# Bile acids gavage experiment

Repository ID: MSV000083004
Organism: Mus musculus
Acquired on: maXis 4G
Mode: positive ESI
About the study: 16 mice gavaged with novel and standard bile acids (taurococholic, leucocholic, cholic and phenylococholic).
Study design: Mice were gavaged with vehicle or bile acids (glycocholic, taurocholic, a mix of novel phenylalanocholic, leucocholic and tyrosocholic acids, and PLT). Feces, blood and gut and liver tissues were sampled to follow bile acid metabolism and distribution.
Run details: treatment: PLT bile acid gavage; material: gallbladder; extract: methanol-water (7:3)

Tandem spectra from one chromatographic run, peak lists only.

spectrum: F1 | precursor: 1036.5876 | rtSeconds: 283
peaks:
> 462.2657,34
> 463.2683,16
> 464.2647,6
> 480.2760,48
> 481.2775,28
> 482.2802,12
> 498.2862,69
> 499.2898,48
> 500.2877,24
> 501.2887,5
> 516.2960,82
> 517.2998,52
> 518.2993,24
> 519.2963,5
> 523.3348,14
> 524.3382,6
> 533.3247,13
> 534.3245,4
> 538.2791,7
> 539.2838,4
> 1013.5820,4
> 1014.5800,6
> 1015.5955,6
> 1016.6016,5
> 1031.5903,57
> 1032.5956,100
> 1033.5924,76
> 1034.5957,32

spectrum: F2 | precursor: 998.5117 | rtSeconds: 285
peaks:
> 126.0276,1
> 208.0652,2
> 289.1844,1
> 319.2395,2
> 337.2506,11
> 338.2557,6
> 352.1622,1
> 462.2642,100
> 463.2117,2
> 463.2688,35
> 464.2726,14
> 465.2894,2
> 478.2527,1
> 480.2773,62
> 481.2774,23
> 482.2817,10
> 496.2774,3
> 498.2265,2
> 498.2869,51
> 499.2906,14
> 500.2419,1
> 500.2863,4
> 516.3000,22
> 517.2993,9
> 518.3046,2
> 533.3246,2
> 538.2822,3
> 539.2845,2

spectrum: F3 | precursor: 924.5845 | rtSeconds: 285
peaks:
> 337.2528,4
> 338.2546,2
> 462.2642,37
> 463.2670,11
> 464.2712,4
> 480.2751,34
> 481.2780,8
> 482.2761,2
> 498.2851,25
> 499.2854,6
> 500.2892,2
> 516.2967,11
> 517.2974,4
> 518.3090,1
> 922.0101,100
> 923.0138,29

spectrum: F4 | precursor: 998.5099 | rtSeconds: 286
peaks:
> 126.0239,2
> 307.1896,1
> 319.2373,1
> 337.2509,11
> 338.2532,3
> 355.2628,1
> 462.2659,100
> 463.2691,30
> 464.2689,9
> 465.2729,2
> 478.2588,1
> 480.2754,62
> 481.2788,20
> 482.2798,6
> 483.2810,1
> 496.2700,3
> 498.2872,35
> 499.2899,11
> 500.2913,3
> 516.2980,12
> 517.3022,3

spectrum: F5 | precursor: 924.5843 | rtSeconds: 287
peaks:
> 337.2465,2
> 462.2646,29
> 463.2697,8
> 464.2733,3
> 480.2757,20
> 481.2780,7
> 482.2825,3
> 498.2860,15
> 499.2808,3
> 500.2794,1
> 516.3002,6
> 517.3019,2
> 921.8844,2
> 922.0114,100
> 923.0143,27

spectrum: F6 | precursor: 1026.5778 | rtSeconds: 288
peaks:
> 337.2531,7
> 460.3022,2
> 462.2651,96
> 463.2685,19
> 464.2725,8
> 465.2773,2
> 478.2602,3
> 478.3139,2
> 480.2762,100
> 481.2779,13
> 482.2852,6
> 496.2737,7
> 496.3210,3
> 497.2760,3
> 498.2870,94
> 499.2902,16
> 500.2538,2
> 500.2916,4
> 505.1946,3
> 506.2085,2
> 514.2814,6
> 515.2831,2
> 516.2958,56
> 517.2985,9
> 518.3060,2
> 533.3263,2
> 538.2792,5
> 539.2834,3

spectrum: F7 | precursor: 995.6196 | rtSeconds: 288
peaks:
> 307.1859,3
> 337.2531,10
> 338.2553,3
> 442.2921,4
> 444.3039,3
> 460.3055,11
> 461.3011,4
> 462.2063,3
> 462.2672,100
> 463.2713,24
> 464.2767,9
> 465.2749,3
> 478.2553,5
> 478.3162,13
> 479.3117,3
> 480.2775,98
> 481.2732,17
> 482.2899,6
> 496.2744,9
> 496.3204,6
> 497.3299,3
> 498.2861,66
> 499.2887,14
> 500.2959,3
> 516.2986,30
> 517.2958,6
> 518.2943,2
> 538.2761,3

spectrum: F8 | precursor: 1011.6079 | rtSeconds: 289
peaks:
> 337.2510,15
> 442.2942,7
> 460.3055,12
> 461.3065,6
> 462.2651,89
> 463.2662,18
> 464.2804,23
> 465.2848,5
> 478.2634,6
> 478.3152,14
> 479.2642,2
> 479.3249,3
> 480.2767,90
> 481.2820,20
> 482.2880,7
> 496.2711,9
> 496.3258,13
> 497.2760,3
> 497.3284,4
> 498.2845,100
> 499.2912,25
> 500.2402,3
> 500.2943,11
> 514.2819,4
> 515.2875,3
> 516.2950,35
> 517.3009,12
> 1011.6053,4

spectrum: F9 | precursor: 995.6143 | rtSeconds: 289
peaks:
> 337.2548,6
> 442.2817,3
> 444.2868,4
> 444.3156,4
> 460.2554,3
> 460.3021,11
> 461.3282,4
> 462.2675,91
> 463.2707,28
> 464.2808,19
> 465.2918,3
> 478.2627,4
> 478.3123,11
> 479.3183,5
> 480.1877,4
> 480.2765,100
> 481.2797,19
> 482.2914,7
> 496.2671,5
> 496.3236,5
> 498.2900,49
> 499.2886,10
> 500.3006,4
> 515.3043,4
> 516.2963,30
> 517.3046,8
> 533.3298,5
> 538.2806,5

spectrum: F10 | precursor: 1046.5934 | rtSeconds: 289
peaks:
> 462.2636,13
> 463.2639,5
> 464.2889,4
> 480.2754,23
> 481.2874,6
> 498.2857,64
> 499.2885,14
> 500.2905,5
> 514.2733,7
> 516.2179,3
> 516.2960,100
> 517.3000,34
> 518.3021,9
> 519.2980,3
> 532.2849,4
> 533.2777,5
> 533.3238,64
> 534.3256,18
> 535.3206,4
> 538.2816,16
> 539.2709,4
> 966.6530,5
> 1013.5596,3
> 1029.5676,7
> 1031.5900,74
> 1032.5917,53
> 1033.5890,18
> 1034.6265,3

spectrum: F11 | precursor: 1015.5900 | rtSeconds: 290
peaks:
> 126.0248,2
> 337.2514,8
> 338.2578,2
> 460.2483,2
> 462.2658,100
> 463.2686,27
> 464.2776,26
> 465.2810,9
> 466.2822,2
> 478.2596,6
> 479.2617,2
> 480.2779,85
> 481.2795,30
> 482.2872,13
> 483.2925,3
> 496.2758,5
> 497.2786,3
> 498.2862,82
> 499.2912,21
> 500.2905,9
> 502.2833,2
> 514.2755,4
> 516.2974,31
> 517.3029,10
> 518.3004,4
> 533.3251,2
> 538.2793,6
> 1015.5936,3

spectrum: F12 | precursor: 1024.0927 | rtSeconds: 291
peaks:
> 352.1603,6
> 462.2615,21
> 464.2736,13
> 478.2667,8
> 480.2730,45
> 481.2748,16
> 482.2960,9
> 483.2844,6
> 496.2600,6
> 498.2888,78
> 499.2889,23
> 500.3037,8
> 501.3083,6
> 505.2063,13
> 514.2845,13
> 516.2995,100
> 517.2978,25
> 518.2864,6
> 519.2974,8
> 533.3237,32
> 534.3340,8
> 538.2797,16
> 539.2832,9
> 1013.5695,14
> 1015.5912,11
> 1015.6337,9
> 1016.5936,13
> 1017.6052,6
